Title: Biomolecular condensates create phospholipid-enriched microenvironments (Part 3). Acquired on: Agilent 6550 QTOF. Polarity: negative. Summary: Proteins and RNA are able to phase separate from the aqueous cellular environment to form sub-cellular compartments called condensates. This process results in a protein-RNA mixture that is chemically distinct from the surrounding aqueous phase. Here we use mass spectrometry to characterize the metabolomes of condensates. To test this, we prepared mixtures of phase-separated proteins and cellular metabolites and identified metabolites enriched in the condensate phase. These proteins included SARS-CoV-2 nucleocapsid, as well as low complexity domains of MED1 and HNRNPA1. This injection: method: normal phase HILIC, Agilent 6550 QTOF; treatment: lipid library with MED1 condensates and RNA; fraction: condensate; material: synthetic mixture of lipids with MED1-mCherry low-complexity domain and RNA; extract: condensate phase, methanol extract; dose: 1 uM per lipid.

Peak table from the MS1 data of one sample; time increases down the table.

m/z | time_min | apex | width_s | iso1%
537.017 | 8.48 | 7.1e3 | 15 | -
517.013 | 8.48 | 6.9e3 | 8 | -
523.013 | 8.48 | 6.7e3 | 15 | -
483.017 | 8.48 | 6.4e3 | 10 | -
573.016 | 8.48 | 6.1e3 | 14 | -
202.999 | 8.50 | 1.0e4 | 25 | -
304.023 | 8.50 | 9.8e3 | 14 | -
505.014 | 8.50 | 8.2e3 | 15 | -
493.011 | 8.50 | 7.7e3 | 12 | -
617.040 | 8.50 | 7.5e3 | 12 | -
73.029 | 8.50 | 7.5e3 | 13 | -
128.997 | 8.50 | 7.4e3 | 13 | -
457.016 | 8.50 | 7.3e3 | 15 | -
453.010 | 8.50 | 7.2e3 | 16 | -
254.999 | 8.50 | 7.1e3 | 15 | -
215.679 | 8.50 | 7.0e3 | 9 | -
571.023 | 8.50 | 6.3e3 | 10 | -
394.021 | 8.50 | 6.2e3 | 9 | -
445.015 | 8.50 | 5.9e3 | 9 | -
396.020 | 8.50 | 5.8e3 | 7 | -
266.931 | 8.51 | 2.3e4 | 17 | -
852.503 | 8.51 | 1.9e4 | 11 | 46
226.998 | 8.51 | 1.6e4 | 8 | -
334.016 | 8.51 | 1.1e4 | 17 | -
218.990 | 8.51 | 1.1e4 | 51 | -
906.519 | 8.51 | 7.4e3 | 6 | -
242.221 | 8.51 | 7.4e3 | 16 | -
397.010 | 8.51 | 7.1e3 | 12 | -
501.017 | 8.51 | 6.8e3 | 14 | -
545.018 | 8.51 | 6.7e3 | 12 | -
553.014 | 8.51 | 6.3e3 | 9 | -
115.040 | 8.51 | 6.2e3 | 15 | -
495.017 | 8.51 | 6.2e3 | 14 | -
210.994 | 8.53 | 1.4e4 | 12 | -
193.036 | 8.53 | 1.1e4 | 13 | -
409.002 | 8.53 | 9.2e3 | 17 | -
371.056 | 8.53 | 9.2e3 | 4 | -
980.018 | 8.53 | 9.1e3 | 15 | -
274.018 | 8.53 | 8.9e3 | 11 | -
928.488 | 8.53 | 8.8e3 | 6 | -
1027.490 | 8.53 | 6.8e3 | 5 | -
294.015 | 8.53 | 6.4e3 | 5 | -
178.072 | 8.55 | 4.4e4 | 14 | 17
97.960 | 8.55 | 2.8e4 | 17 | -
173.081 | 8.55 | 2.6e4 | 19 | -
197.020 | 8.55 | 1.3e4 | 17 | -
231.010 | 8.55 | 1.2e4 | 15 | -
149.046 | 8.55 | 1.1e4 | 6 | -
226.004 | 8.55 | 9.9e3 | 15 | -
273.011 | 8.55 | 8.7e3 | 16 | -
375.019 | 8.55 | 8.6e3 | 8 | -
407.143 | 8.55 | 8.0e3 | 12 | -
634.057 | 8.55 | 7.8e3 | 14 | -
138.020 | 8.55 | 7.4e3 | 16 | -
395.011 | 8.55 | 7.1e3 | 11 | -
403.064 | 8.55 | 6.6e3 | 11 | -
541.013 | 8.55 | 6.5e3 | 10 | -
286.003 | 8.55 | 6.4e3 | 10 | -
497.019 | 8.55 | 6.2e3 | 13 | -
200.998 | 8.55 | 5.9e3 | 8 | -
196.924 | 8.56 | 2.5e4 | 10 | -
216.910 | 8.56 | 1.2e4 | 10 | -
196.886 | 8.56 | 1.2e4 | 11 | -
274.897 | 8.56 | 1.2e4 | 14 | -
284.941 | 8.56 | 1.1e4 | 14 | -
135.971 | 8.56 | 9.6e3 | 18 | -
177.934 | 8.56 | 8.4e3 | 11 | -
406.159 | 8.56 | 7.6e3 | 15 | -
531.011 | 8.56 | 6.8e3 | 12 | -
314.021 | 8.56 | 6.8e3 | 9 | -
511.013 | 8.56 | 6.7e3 | 14 | -
527.010 | 8.56 | 6.5e3 | 9 | -
188.007 | 8.56 | 6.5e3 | 12 | -
323.021 | 8.58 | 3.8e4 | 20 | 35
254.911 | 8.58 | 3.6e4 | 17 | -
156.928 | 8.58 | 1.9e4 | 16 | -
334.863 | 8.58 | 1.6e4 | 14 | -
330.892 | 8.58 | 1.3e4 | 14 | -
348.903 | 8.58 | 1.0e4 | 12 | -
433.016 | 8.58 | 9.7e3 | 15 | -
337.019 | 8.58 | 8.6e3 | 14 | -
435.008 | 8.58 | 8.6e3 | 15 | -
267.233 | 8.58 | 8.3e3 | 14 | -
296.922 | 8.58 | 8.0e3 | 8 | -
407.016 | 8.58 | 7.2e3 | 16 | -
461.012 | 8.58 | 6.4e3 | 13 | -
215.013 | 8.60 | 3.2e4 | 19 | 32
253.914 | 8.60 | 2.7e4 | 17 | -
336.045 | 8.60 | 1.9e4 | 17 | -
374.897 | 8.60 | 1.1e4 | 13 | -
235.922 | 8.60 | 1.1e4 | 16 | -
146.989 | 8.60 | 9.5e3 | 50 | -
423.013 | 8.60 | 9.4e3 | 18 | -
399.014 | 8.60 | 8.1e3 | 16 | -
79.957 | 8.60 | 8.0e3 | 11 | -
487.016 | 8.60 | 7.5e3 | 10 | -
365.009 | 8.60 | 7.2e3 | 14 | -
201.113 | 8.60 | 7.0e3 | 15 | -
166.016 | 8.60 | 6.9e3 | 8 | -
239.017 | 8.60 | 6.9e3 | 11 | -
443.014 | 8.60 | 6.4e3 | 11 | -
380.020 | 8.60 | 6.0e3 | 9 | -
326.993 | 8.61 | 1.4e4 | 60 | -
180.991 | 8.61 | 1.2e4 | 52 | -
115.076 | 8.61 | 9.2e3 | 17 | -
355.012 | 8.61 | 8.3e3 | 17 | -
508.042 | 8.61 | 8.0e3 | 15 | -
209.904 | 8.61 | 7.1e3 | 5 | -
139.999 | 8.61 | 7.0e3 | 5 | -
224.022 | 8.61 | 6.6e3 | 7 | -
415.012 | 8.61 | 6.3e3 | 10 | -
352.862 | 8.61 | 6.1e3 | 5 | -
324.918 | 8.61 | 6.0e3 | 7 | -
331.039 | 8.63 | 2.7e4 | 6 | -
265.146 | 8.63 | 1.7e4 | 69 | -
288.890 | 8.63 | 1.4e4 | 11 | -
100.005 | 8.63 | 1.4e4 | 63 | -
158.939 | 8.63 | 1.0e4 | 17 | -
483.135 | 8.63 | 8.1e3 | 9 | -
170.011 | 8.63 | 7.8e3 | 13 | -
337.024 | 8.63 | 7.4e3 | 11 | -
220.005 | 8.63 | 7.0e3 | 16 | -
299.015 | 8.63 | 7.0e3 | 8 | -
395.244 | 8.63 | 6.9e3 | 7 | -
533.022 | 8.63 | 6.6e3 | 13 | -
113.989 | 8.63 | 6.5e3 | 6 | -
318.012 | 8.63 | 5.7e3 | 7 | -
420.004 | 8.64 | 3.2e4 | 7 | -
116.072 | 8.64 | 1.6e4 | 7 | -
270.986 | 8.64 | 1.1e4 | 8 | -
356.020 | 8.64 | 8.8e3 | 9 | -
301.015 | 8.64 | 8.1e3 | 15 | -
463.017 | 8.64 | 6.6e3 | 15 | -
438.013 | 8.66 | 4.1e4 | 7 | 24
800.399 | 8.66 | 9.8e3 | 4 | -
295.158 | 8.66 | 9.7e3 | 16 | -
358.021 | 8.66 | 9.6e3 | 17 | -
358.053 | 8.66 | 8.0e3 | 15 | -
333.023 | 8.66 | 7.9e3 | 5 | -
350.015 | 8.66 | 7.2e3 | 13 | -
276.045 | 8.68 | 2.5e4 | 14 | -
249.976 | 8.68 | 1.6e4 | 53 | -
708.481 | 8.68 | 1.3e4 | 9 | -
740.378 | 8.68 | 1.3e4 | 7 | -
403.012 | 8.68 | 1.2e4 | 17 | -
912.520 | 8.68 | 1.1e4 | 21 | -
92.996 | 8.68 | 1.0e4 | 18 | -
231.002 | 8.68 | 9.4e3 | 22 | -
322.034 | 8.70 | 4.4e4 | 9 | -
854.361 | 8.70 | 3.5e4 | 23 | -
854.409 | 8.70 | 1.5e4 | 22 | -
525.142 | 8.71 | 1.3e4 | 5 | -
284.049 | 8.71 | 1.2e4 | 15 | -
1339.832 | 8.71 | 9.7e3 | 15 | -
61.018 | 8.71 | 8.5e3 | 50 | -
243.087 | 8.73 | 4.4e4 | 8 | -
794.397 | 8.73 | 1.5e4 | 10 | -
244.057 | 8.73 | 1.1e4 | 16 | -
147.030 | 8.73 | 1.1e4 | 11 | -
174.088 | 8.74 | 2.2e4 | 23 | -
275.088 | 8.74 | 1.2e4 | 15 | -
233.078 | 8.76 | 1.9e4 | 10 | -
883.504 | 8.76 | 1.8e4 | 11 | -
1077.193 | 8.76 | 1.5e4 | 15 | 130
224.060 | 8.76 | 1.3e4 | 8 | -
103.003 | 8.76 | 9.9e3 | 50 | -
655.420 | 8.76 | 9.3e3 | 51 | -
766.475 | 8.78 | 4.4e4 | 18 | 84
236.141 | 8.78 | 2.1e4 | 71 | -
1062.685 | 8.78 | 2.1e4 | 10 | 127
247.170 | 8.78 | 1.5e4 | 53 | -
201.113 | 8.78 | 1.0e4 | 15 | -
337.205 | 8.78 | 9.4e3 | 50 | -
1373.904 | 8.78 | 8.9e3 | 6 | -
656.409 | 8.79 | 1.7e4 | 20 | -
250.146 | 8.79 | 1.5e4 | 64 | -
353.212 | 8.79 | 1.5e4 | 33 | -
295.157 | 8.79 | 1.3e4 | 34 | -
185.117 | 8.79 | 1.3e4 | 52 | -
265.108 | 8.79 | 1.3e4 | 27 | -
225.146 | 8.79 | 1.2e4 | 47 | -
121.030 | 8.79 | 1.2e4 | 53 | -
215.128 | 8.79 | 8.8e3 | 8 | -
236.104 | 8.79 | 8.7e3 | 11 | -
199.171 | 8.81 | 4.2e4 | 114 | 14
275.165 | 8.81 | 2.3e4 | 69 | -
227.040 | 8.81 | 2.2e4 | 60 | -
365.236 | 8.81 | 1.7e4 | 65 | -
762.453 | 8.81 | 1.5e4 | 18 | -
243.062 | 8.81 | 1.4e4 | 8 | -
221.073 | 8.81 | 1.3e4 | 15 | -
367.213 | 8.81 | 9.8e3 | 19 | -
242.221 | 8.81 | 9.3e3 | 19 | -
980.018 | 8.81 | 8.8e3 | 28 | -
395.244 | 8.81 | 8.0e3 | 29 | -
157.123 | 8.83 | 3.5e4 | 95 | -
211.134 | 8.83 | 3.1e4 | 78 | -
269.139 | 8.83 | 2.5e4 | 72 | -
253.144 | 8.83 | 2.5e4 | 60 | -
213.186 | 8.83 | 2.4e4 | 74 | -
